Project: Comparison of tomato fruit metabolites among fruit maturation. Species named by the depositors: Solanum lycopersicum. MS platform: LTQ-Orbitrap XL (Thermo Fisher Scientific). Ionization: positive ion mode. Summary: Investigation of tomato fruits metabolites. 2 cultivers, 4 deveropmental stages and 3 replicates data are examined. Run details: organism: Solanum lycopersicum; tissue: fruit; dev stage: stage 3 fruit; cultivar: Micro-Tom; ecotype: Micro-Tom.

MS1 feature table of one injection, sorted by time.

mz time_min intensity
976.511 22.53 1.3e5
592.384 22.53 1.2e5
327.332 22.53 1.1e5
653.432 22.53 9.6e4
289.092 22.53 8.0e4
745.716 22.53 8.0e4
563.816 22.53 7.7e4
588.768 22.53 7.5e4
164.063 22.53 7.3e4
421.134 22.53 7.2e4
355.160 22.53 6.4e4
189.741 22.53 6.1e4
578.272 22.53 5.8e4
277.139 22.53 5.2e4
780.354 22.53 5.2e4
761.030 22.53 5.2e4
223.060 22.53 5.0e4
545.330 22.53 4.9e4
189.757 22.53 4.7e4
189.753 22.53 4.4e4
578.025 22.53 4.3e4
189.721 22.53 4.3e4
189.727 22.53 4.2e4
189.745 22.53 4.1e4
567.261 22.53 4.0e4
828.474 22.53 4.0e4
798.800 22.53 3.9e4
307.990 22.53 3.8e4
189.769 22.53 3.6e4
189.702 22.53 3.6e4
277.390 22.53 3.5e4
241.071 22.55 2.9e5
1109.056 22.55 2.9e5
596.756 22.55 2.3e5
784.448 22.55 2.2e5
115.039 22.55 2.1e5
388.162 22.55 1.5e5
163.102 22.55 1.4e5
739.371 22.55 1.4e5
576.301 22.55 1.3e5
745.047 22.55 1.0e5
1117.067 22.55 9.3e4
589.762 22.55 8.2e4
474.182 22.55 8.1e4
140.824 22.55 7.7e4
382.029 22.55 7.7e4
133.050 22.55 7.1e4
277.092 22.55 6.2e4
189.734 22.55 5.7e4
163.352 22.55 5.4e4
189.749 22.55 5.2e4
500.210 22.55 5.1e4
430.332 22.55 5.0e4
140.949 22.55 4.6e4
577.987 22.55 4.4e4
189.718 22.55 4.2e4
105.167 22.55 3.9e4
189.714 22.55 3.8e4
189.761 22.55 3.7e4
189.710 22.55 3.7e4
577.309 22.57 2.2e5
265.143 22.57 1.3e5
504.332 22.57 1.2e5
1108.596 22.57 8.6e4
198.871 22.57 7.7e4
271.081 22.57 7.2e4
563.829 22.57 5.7e4
327.327 22.57 5.3e4
189.730 22.57 4.7e4
1108.447 22.57 4.5e4
189.738 22.57 4.5e4
747.692 22.57 4.0e4
1108.471 22.57 3.8e4
472.244 22.57 3.7e4
652.382 22.59 3.2e5
652.424 22.59 3.1e5
247.133 22.59 2.2e5
1122.533 22.59 2.1e5
563.311 22.59 2.0e5
563.272 22.59 1.8e5
489.762 22.59 1.0e5
592.373 22.59 8.7e4
566.759 22.59 8.2e4
490.339 22.59 7.5e4
652.465 22.59 7.4e4
1108.497 22.59 7.0e4
652.492 22.59 6.5e4
652.484 22.59 6.0e4
652.319 22.59 6.0e4
651.328 22.59 5.9e4
586.766 22.59 4.3e4
189.725 22.59 4.0e4
564.311 22.59 4.0e4
604.743 22.59 3.9e4
480.744 22.59 3.7e4
457.172 22.59 3.6e4
295.108 22.61 1.2e5
383.173 22.61 9.6e4
198.874 22.61 6.1e4
457.166 22.61 5.6e4
430.322 22.61 4.9e4
282.170 22.61 4.8e4
590.264 22.61 4.8e4
325.119 22.61 4.6e4
578.180 22.61 4.4e4
563.225 22.61 4.0e4
578.147 22.61 3.9e4
578.198 22.61 3.7e4
157.086 22.61 3.7e4
577.811 22.63 1.4e5
377.512 22.63 1.3e5
636.323 22.63 4.6e4
459.766 22.63 4.1e4
652.375 22.65 8.2e4
100.055 22.68 1.5e5
414.337 22.68 7.3e4
100.167 22.68 6.5e4
898.480 22.68 6.4e4
570.301 22.68 4.9e4
490.342 22.68 4.3e4
578.094 22.68 3.6e4
818.914 22.70 1.5e5
716.398 22.70 1.2e5
459.264 22.70 9.8e4
247.118 22.70 4.2e4
1050.548 22.72 7.3e4
284.128 22.72 6.6e4
531.286 22.74 2.4e5
457.140 22.74 3.9e4
725.303 22.74 3.7e4
588.389 22.77 2.6e5
426.336 22.77 5.0e4
113.964 22.77 3.9e4
709.308 22.79 1.2e5
552.234 22.79 5.2e4
634.395 22.82 5.7e4
495.217 22.82 3.8e4
327.341 22.82 3.6e4
429.300 22.84 2.7e5
789.427 22.84 1.8e5
447.310 22.84 1.2e5
546.291 22.84 1.2e5
105.720 22.84 9.9e4
771.416 22.84 9.7e4
411.289 22.84 7.3e4
627.374 22.84 5.6e4
554.288 22.84 5.1e4
609.363 22.84 4.9e4
526.274 22.84 4.6e4
105.832 22.84 4.3e4
1005.398 22.84 4.0e4
1004.391 22.84 3.9e4
451.759 22.87 1.8e5
611.287 22.87 1.5e5
1010.535 22.87 1.3e5
872.500 22.87 1.2e5
540.309 22.87 1.2e5
355.727 22.87 1.0e5
434.363 22.87 1.0e5
289.706 22.87 5.8e4
559.756 22.87 5.8e4
198.871 22.87 5.1e4
442.265 22.87 4.5e4
624.374 22.87 4.1e4
552.762 22.87 4.0e4
740.458 22.89 2.4e5
517.780 22.89 2.4e5
1053.066 22.89 1.9e5
114.951 22.89 1.6e5
370.733 22.89 1.5e5
544.236 22.89 8.5e4
115.062 22.89 7.8e4
539.762 22.89 7.1e4
358.171 22.89 5.5e4
710.448 22.89 4.7e4
528.771 22.91 1.1e5
539.301 22.91 4.1e4
578.373 22.91 3.9e4
771.370 22.94 4.6e4
903.256 22.96 1.3e5
536.758 22.96 1.3e5
548.288 22.96 6.8e4
1078.543 22.96 6.7e4
574.762 22.96 4.7e4
665.326 22.99 3.5e4
918.506 23.01 1.9e5
896.464 23.01 9.0e4
695.292 23.04 1.4e5
723.262 23.04 7.0e4
677.282 23.04 5.9e4
701.279 23.04 4.3e4
155.003 23.04 3.5e4
538.218 23.06 9.8e4
732.209 23.06 6.8e4
367.112 23.06 5.0e4
679.325 23.06 4.0e4
359.126 23.06 3.9e4
873.245 23.12 1.9e5
636.323 23.12 1.6e5
798.464 23.12 9.5e4
195.088 23.14 2.3e5
430.171 23.17 6.2e4
569.312 23.19 1.4e5
564.302 23.19 7.8e4
659.271 23.19 7.2e4
480.762 23.19 5.7e4
909.302 23.19 5.2e4
1110.570 23.22 3.3e5
465.756 23.22 1.6e5
1092.559 23.22 1.5e5
546.783 23.22 1.0e5
399.735 23.22 6.3e4
557.774 23.22 5.1e4
573.239 23.22 4.4e4
384.730 23.22 3.9e4
259.081 23.22 3.6e4
565.761 23.25 4.6e4
693.277 23.28 7.0e4
813.245 23.28 3.8e4
951.313 23.31 8.3e4
428.352 23.31 7.7e4
534.291 23.31 4.7e4
714.318 23.31 3.9e4
116.284 23.31 3.9e4
566.277 23.34 9.5e4
546.309 23.34 8.2e4
1123.678 23.34 3.8e4
772.266 23.37 4.1e4
607.320 23.43 2.4e5
517.780 23.43 3.8e4
442.280 23.46 7.4e4
525.286 23.49 1.7e5
576.389 23.49 1.5e5
1032.538 23.49 1.4e5
598.807 23.49 1.3e5
167.013 23.49 5.1e4
289.071 23.49 4.9e4
198.877 23.49 3.6e4
923.282 23.52 2.5e5
690.344 23.52 2.1e5
1362.654 23.52 1.1e5
889.480 23.52 8.9e4
906.506 23.52 8.1e4
672.825 23.52 7.6e4
871.469 23.52 6.1e4
727.426 23.52 5.6e4
709.416 23.52 4.9e4
681.831 23.52 4.9e4
318.191 23.52 3.9e4
847.229 23.59 1.8e5
608.268 23.59 6.5e4
284.018 23.59 4.0e4
235.184 23.62 5.3e4
122.096 23.62 4.9e4
501.139 23.65 8.9e4
147.031 23.65 7.1e4
125.986 23.65 5.6e4
483.128 23.65 4.1e4
431.315 23.71 6.0e4
607.265 23.75 2.0e5
1227.600 23.75 4.7e4
834.909 23.75 4.5e4
1262.638 23.75 4.5e4
638.281 23.78 1.9e5
622.817 23.78 1.1e5
530.260 23.78 5.4e4
195.088 23.81 2.3e5
1118.723 23.81 2.0e5
1101.696 23.81 1.7e5
592.384 23.81 7.4e4
1228.598 23.81 6.4e4
1048.532 23.81 4.9e4
155.107 23.81 4.1e4
132.004 23.81 4.1e4
1136.584 23.84 4.9e4
818.412 23.87 1.8e5
680.436 23.87 1.3e5
577.309 23.87 1.0e5
1030.521 23.87 4.7e4
574.373 23.87 4.3e4
524.277 23.87 3.7e4
442.280 23.91 7.5e4
973.942 23.91 4.9e4
592.314 23.94 7.6e4
611.160 23.94 5.8e4
974.009 23.94 4.4e4
1043.365 23.94 3.8e4
742.436 23.97 8.1e4
691.282 23.97 4.4e4
1360.637 24.01 3.2e5
904.489 24.01 2.8e5
689.335 24.01 2.2e5
342.133 24.01 1.5e5
575.357 24.01 1.4e5
413.305 24.01 7.1e4
869.452 24.01 6.6e4
614.327 24.01 4.6e4
705.348 24.01 4.6e4
707.400 24.01 3.9e4
395.294 24.01 3.8e4
594.400 24.04 2.7e5
534.291 24.04 2.2e5
432.347 24.04 4.4e4
195.088 24.07 2.4e5
658.335 24.07 3.9e4
606.804 24.07 3.5e4
599.322 24.13 5.6e4
682.838 24.17 1.9e5
688.838 24.17 8.9e4
1347.643 24.17 3.6e4
236.092 24.17 3.6e4
891.495 24.20 2.9e5
729.442 24.20 1.7e5
952.511 24.23 2.2e5
903.495 24.23 7.9e4
593.368 24.23 5.1e4
908.525 24.23 4.2e4
741.442 24.23 4.2e4
624.323 24.27 2.9e5
1230.612 24.27 2.7e5
388.175 24.27 2.0e5
533.283 24.27 5.8e4
198.878 24.27 3.8e4
635.315 24.27 3.6e4
613.302 24.30 8.7e4
344.149 24.30 7.6e4
490.353 24.33 1.4e5
1030.522 24.33 1.1e5
1054.507 24.33 1.0e5
524.278 24.33 8.8e4
1108.554 24.33 4.2e4
1062.549 24.37 2.6e5
659.271 24.37 1.6e5
692.290 24.37 1.3e5
574.374 24.37 1.2e5
693.277 24.37 1.2e5
672.825 24.37 1.2e5
1327.617 24.37 8.5e4
709.308 24.37 8.3e4
397.310 24.37 6.9e4
607.813 24.37 6.6e4
600.804 24.37 6.6e4
739.426 24.37 6.5e4
677.282 24.37 5.0e4
451.123 24.37 3.9e4
577.373 24.40 2.3e5
709.416 24.40 1.8e5
595.384 24.40 1.1e5
700.277 24.40 1.0e5
1363.157 24.40 8.9e4
100.723 24.40 8.3e4
708.286 24.40 7.3e4
692.822 24.40 5.2e4
151.407 24.40 4.3e4
703.812 24.40 3.9e4
684.302 24.40 3.6e4
723.807 24.40 3.5e4
1197.590 24.44 7.9e4
171.102 24.44 3.7e4
626.279 24.48 4.1e4
472.342 24.51 1.9e5
464.749 24.51 6.4e4
608.314 24.51 4.3e4
625.331 24.51 4.1e4
796.448 24.51 4.0e4
496.275 24.51 3.5e4
1102.699 24.54 1.2e5
692.354 24.54 7.1e4
546.278 24.54 4.2e4
211.133 24.54 3.7e4
336.202 24.54 3.7e4
1365.672 24.57 1.6e5
683.846 24.60 2.6e5
1329.633 24.60 1.9e5
900.495 24.60 1.8e5
691.852 24.60 1.7e5
731.458 24.60 1.4e5
674.836 24.60 1.3e5
711.432 24.60 1.2e5
526.785 24.60 1.1e5
417.336 24.60 4.5e4
720.344 24.60 4.4e4
195.088 24.63 2.2e5
1349.659 24.63 3.5e4
1066.543 24.66 5.4e4
875.491 24.68 5.9e4
235.186 24.68 4.9e4
758.381 24.68 4.1e4
570.301 24.71 2.4e5
923.617 24.71 1.6e5
1122.570 24.71 1.3e5
923.366 24.71 7.3e4
675.338 24.71 3.8e4
638.281 24.73 4.3e4
638.417 24.73 3.9e4
576.415 24.75 9.5e4
907.287 24.75 7.0e4
576.344 24.75 6.5e4
525.308 24.75 5.9e4
594.400 24.75 4.8e4
